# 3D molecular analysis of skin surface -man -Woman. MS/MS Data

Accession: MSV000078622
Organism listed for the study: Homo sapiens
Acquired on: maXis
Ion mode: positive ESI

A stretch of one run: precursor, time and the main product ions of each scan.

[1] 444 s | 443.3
120.7(30), 151.1(47), 179.4(29), 199.0(66), 221.9(35), 264.5(44), 269.7(54), 271.9(42), 309.4(56), 320.3(29), 342.6(35), 346.6(31), 347.3(126), 360.4(48), 363.3(58), 374.3(37), 379.3(42), 380.0(42), 399.1(34), 406.2(44), 420.0(44), 437.6(49), 440.3(29), 441.5(30), 441.7(43), 443.1(50), 443.2(70), 443.3(999)

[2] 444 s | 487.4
113.1(75), 133.2(39), 141.1(64), 196.1(42), 200.9(41), 209.7(39), 239.7(57), 265.7(62), 279.8(49), 293.1(38), 301.7(44), 362.9(34), 378.2(50), 399.8(58), 412.4(73), 433.2(54), 450.9(49), 463.9(33), 481.6(30), 482.8(30), 484.4(50), 485.1(165), 485.4(45), 485.5(48), 487.2(76), 487.2(57), 487.2(46), 487.4(999)

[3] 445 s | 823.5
191.9(118), 226.9(198), 228.0(132), 276.9(90), 351.3(203), 366.9(198), 471.2(372), 472.2(184), 472.2(174), 473.2(90), 498.9(132), 514.6(146), 535.2(94), 607.2(132), 608.2(170), 621.3(193), 634.9(113), 691.2(71), 750.9(38), 764.5(240), 776.2(245), 808.9(165), 823.5(999), 823.9(61)

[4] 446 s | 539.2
166.1(308), 167.1(273), 200.9(209), 210.1(349), 221.1(250), 251.0(320), 263.1(290), 286.2(168), 313.6(81), 330.9(192), 334.2(203), 336.8(192), 336.9(192), 340.1(46), 362.6(157), 420.6(325), 421.2(180), 455.0(145), 464.8(110), 466.1(93), 471.2(999), 472.2(331), 473.2(232), 473.3(296), 499.0(314), 537.2(197), 537.4(145)

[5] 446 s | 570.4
103.3(52), 141.9(63), 172.9(99), 216.9(56), 226.9(101), 258.9(90), 285.3(67), 293.9(74), 297.2(90), 336.8(76), 368.3(88), 370.9(99), 430.9(81), 439.3(56), 468.2(85), 471.2(213), 472.3(90), 484.3(144), 525.2(63), 528.8(63), 533.2(139), 541.5(79), 559.9(83), 567.5(67), 567.9(126), 568.4(76), 568.4(101), 570.4(999)

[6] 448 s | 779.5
142.9(494), 227.0(272), 310.9(303), 312.2(414), 315.4(353), 347.2(353), 429.5(323), 436.9(383), 492.9(272), 496.4(272), 496.7(313), 504.8(262), 515.2(464), 516.3(383), 518.3(323), 527.4(353), 565.7(404), 566.9(252), 585.2(424), 607.2(333), 625.3(313), 645.2(363), 710.2(303), 719.2(293), 731.0(313), 735.1(272), 776.7(242), 779.5(999)

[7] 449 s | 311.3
74.9(97), 108.0(115), 167.3(49), 241.9(87), 309.2(143), 311.1(63), 311.3(999)

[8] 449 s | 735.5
154.2(36), 226.1(268), 227.0(214), 298.7(95), 400.9(208), 413.3(178), 464.3(125), 466.9(166), 471.2(226), 511.2(65), 516.2(166), 516.3(214), 557.1(172), 583.9(238), 599.2(238), 617.7(83), 627.6(232), 632.4(220), 659.3(244), 671.2(71), 692.9(119), 735.5(999), 735.8(89)

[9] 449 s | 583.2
142.9(127), 193.5(119), 198.6(127), 233.1(97), 345.3(89), 362.9(149), 369.5(102), 391.3(97), 391.3(111), 411.3(144), 435.3(94), 436.3(119), 445.0(144), 471.2(188), 486.3(125), 513.3(136), 515.3(999), 516.3(280), 516.4(105), 517.2(277), 517.3(97), 518.3(97), 548.3(144), 548.9(102), 549.4(183), 563.0(133), 583.3(136), 583.3(119)

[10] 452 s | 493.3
88.2(47), 115.3(48), 129.9(65), 168.1(61), 207.0(41), 215.0(46), 234.2(50), 250.2(52), 274.0(45), 304.6(60), 327.2(41), 409.3(40), 411.1(61), 412.5(67), 413.3(999), 414.3(578), 415.3(40), 415.3(129), 417.1(43), 417.7(41), 460.3(382), 460.8(157), 461.3(44), 461.3(47), 461.8(46), 490.3(78), 491.4(65), 493.3(73)

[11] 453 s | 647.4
142.9(134), 172.0(149), 179.9(83), 289.9(149), 315.2(155), 318.6(92), 337.1(137), 396.3(125), 440.3(86), 479.3(86), 483.4(140), 514.4(89), 515.3(170), 527.4(98), 543.9(113), 559.3(107), 560.3(101), 578.2(92), 583.2(104), 587.4(119), 588.4(110), 603.4(110), 604.3(101), 628.5(137), 643.5(125), 647.3(502), 647.4(999), 647.5(128)

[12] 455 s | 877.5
233.1(63), 239.1(77), 272.0(89), 288.9(107), 309.1(111), 332.8(97), 384.4(75), 559.3(93), 603.3(93), 627.3(75), 643.2(81), 765.5(65), 766.6(67), 788.8(73), 789.9(77), 796.2(67), 808.7(71), 809.2(131), 809.4(67), 809.6(999), 810.6(425), 811.6(150), 811.9(71), 812.6(73), 832.5(71), 875.7(117), 877.5(99), 877.6(77)

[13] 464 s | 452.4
99.1(39), 111.1(46), 127.1(42), 133.1(198), 141.4(38), 151.1(42), 167.9(39), 177.1(144), 221.1(49), 239.1(182), 240.9(43), 259.2(43), 280.9(45), 285.2(50), 286.3(43), 297.3(56), 329.3(63), 329.9(49), 330.4(39), 362.4(40), 366.8(52), 393.3(37), 435.4(999), 436.4(297), 437.4(42), 447.1(41), 452.0(39), 452.4(82)

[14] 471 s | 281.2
83.6(100), 95.5(76), 97.3(82), 111.7(131), 124.8(134), 125.3(110), 129.0(97), 142.7(105), 158.6(147), 159.4(124), 159.7(87), 165.1(110), 185.1(103), 199.7(95), 201.5(92), 247.2(76), 250.4(76), 250.8(71), 251.4(76), 259.9(116), 262.2(116), 264.4(113), 279.1(103), 279.1(116), 280.9(100), 281.1(84), 281.2(999), 281.6(118)

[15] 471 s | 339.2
135.1(73), 148.4(59), 153.2(61), 154.7(83), 191.2(98), 198.6(53), 203.2(83), 260.3(70), 276.6(56), 281.2(85), 281.3(68), 282.2(80), 290.3(61), 291.7(70), 308.9(66), 309.2(80), 322.3(75), 322.3(64), 327.8(56), 329.8(95), 336.8(61), 337.1(366), 337.2(80), 337.2(102), 337.7(58), 339.1(70), 339.2(54), 339.2(999)

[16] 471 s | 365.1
76.4(82), 87.2(134), 132.0(169), 132.1(91), 133.1(169), 149.7(216), 151.1(134), 159.0(190), 179.0(164), 194.6(182), 195.0(164), 227.0(138), 297.2(173), 325.3(134), 326.3(82), 340.0(143), 347.3(376), 365.1(999)

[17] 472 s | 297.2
80.1(118), 159.0(145), 173.1(97), 220.2(200), 236.3(145), 273.1(211), 292.5(121), 294.9(55), 295.2(114), 297.0(86), 297.2(999), 297.5(66)

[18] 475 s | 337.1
149.0(177), 149.1(157), 277.5(145), 295.2(121), 296.2(169), 319.3(137), 335.2(181), 336.9(105), 337.1(999), 337.1(238), 337.2(379)

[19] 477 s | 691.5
159.0(215), 226.9(153), 287.1(136), 303.9(95), 305.2(128), 311.3(169), 340.7(157), 341.3(78), 342.6(83), 346.8(227), 380.9(140), 396.3(252), 402.3(149), 404.9(116), 405.8(107), 430.9(124), 434.8(182), 474.3(124), 483.7(145), 488.9(149), 516.3(178), 566.9(91), 630.8(95), 671.5(124), 689.5(169), 689.5(161), 691.4(136), 691.5(999)

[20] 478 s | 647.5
168.8(158), 176.1(217), 182.9(208), 252.9(199), 273.1(113), 378.9(63), 431.9(149), 446.9(199), 508.2(41), 538.8(81), 605.7(199), 639.9(68), 647.1(158), 647.3(104), 647.5(999)

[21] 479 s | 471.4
180.3(37), 200.9(54), 212.2(83), 266.0(81), 273.2(63), 287.0(59), 287.5(70), 296.4(50), 297.2(83), 320.7(72), 325.3(63), 328.0(57), 343.8(57), 373.3(67), 378.1(83), 391.3(96), 394.3(98), 431.3(46), 433.3(54), 437.3(115), 437.8(91), 468.2(100), 471.2(78), 471.3(102), 471.4(999), 471.5(74)

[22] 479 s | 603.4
97.7(57), 100.7(110), 140.6(57), 149.0(158), 160.0(141), 227.0(211), 247.9(150), 305.2(136), 325.3(53), 337.1(114), 340.1(132), 362.9(128), 363.2(97), 363.3(163), 401.3(167), 466.9(154), 489.2(128), 489.7(150), 521.3(145), 573.7(260), 583.4(194), 595.9(70), 601.9(48), 603.4(106), 603.4(999), 603.5(158), 603.7(40)

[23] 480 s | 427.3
213.1(131), 217.2(209), 218.2(87), 226.9(229), 227.9(61), 228.6(182), 229.6(84), 289.9(98), 334.2(121), 384.1(148), 425.2(111), 425.2(114), 425.3(124), 425.3(50), 425.5(104), 427.3(999)

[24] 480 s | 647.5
124.0(174), 263.1(349), 290.2(278), 293.0(285), 295.2(135), 404.0(182), 446.9(301), 450.3(182), 485.3(151), 512.0(238), 613.4(262), 614.4(119), 644.5(206), 645.5(190), 647.3(238), 647.3(246), 647.5(999)

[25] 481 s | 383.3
109.1(122), 134.1(27), 215.1(90), 301.2(115), 316.3(52), 368.5(74), 369.2(106), 380.0(50), 381.2(65), 381.3(203), 383.2(40), 383.2(61), 383.3(225), 383.3(999), 383.4(47), 383.6(47)

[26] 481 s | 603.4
205.9(219), 221.1(214), 261.1(306), 264.9(167), 297.2(243), 315.5(144), 362.9(179), 365.1(289), 399.0(202), 460.2(196), 468.5(139), 482.8(231), 487.4(150), 498.9(156), 501.5(219), 503.1(231), 527.3(162), 528.8(225), 566.3(167), 566.5(110), 569.4(248), 598.8(127), 600.5(144), 601.5(277), 603.4(173), 603.4(999)

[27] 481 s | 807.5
159.0(471), 185.9(285), 216.9(585), 294.9(542), 298.3(185), 362.9(442), 444.8(385), 475.1(400), 506.5(528), 516.9(414), 566.9(599), 573.8(428), 574.8(300), 621.4(628), 668.1(385), 676.7(528), 737.3(400), 740.8(557), 745.7(528), 747.5(400), 803.6(414), 803.9(485), 805.6(342), 807.5(999)

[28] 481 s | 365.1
104.0(174), 159.0(159), 175.9(169), 206.8(150), 211.0(198), 227.0(208), 237.9(145), 263.7(183), 282.3(174), 285.0(140), 294.9(154), 297.2(212), 298.2(125), 306.1(111), 309.2(154), 315.1(222), 341.1(193), 359.1(135), 359.9(140), 360.9(97), 362.2(217), 363.2(188), 363.3(48), 364.8(323), 365.1(999), 365.2(183), 365.3(106)

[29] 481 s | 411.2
207.3(338), 221.2(472), 244.5(459), 250.2(621), 266.2(419), 267.2(635), 297.2(621), 298.7(567), 342.3(446), 409.3(446), 411.2(999), 411.3(432), 411.3(540)

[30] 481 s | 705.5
133.6(418), 159.0(360), 195.1(344), 226.9(279), 227.0(254), 227.0(328), 228.0(328), 304.6(352), 321.2(229), 362.9(246), 364.9(172), 367.5(131), 409.3(254), 430.9(565), 431.9(229), 431.9(319), 437.2(237), 438.2(197), 507.3(303), 570.9(254), 574.2(221), 577.3(123), 659.4(262), 659.5(262), 701.5(156), 703.5(147), 705.4(311), 705.5(999)
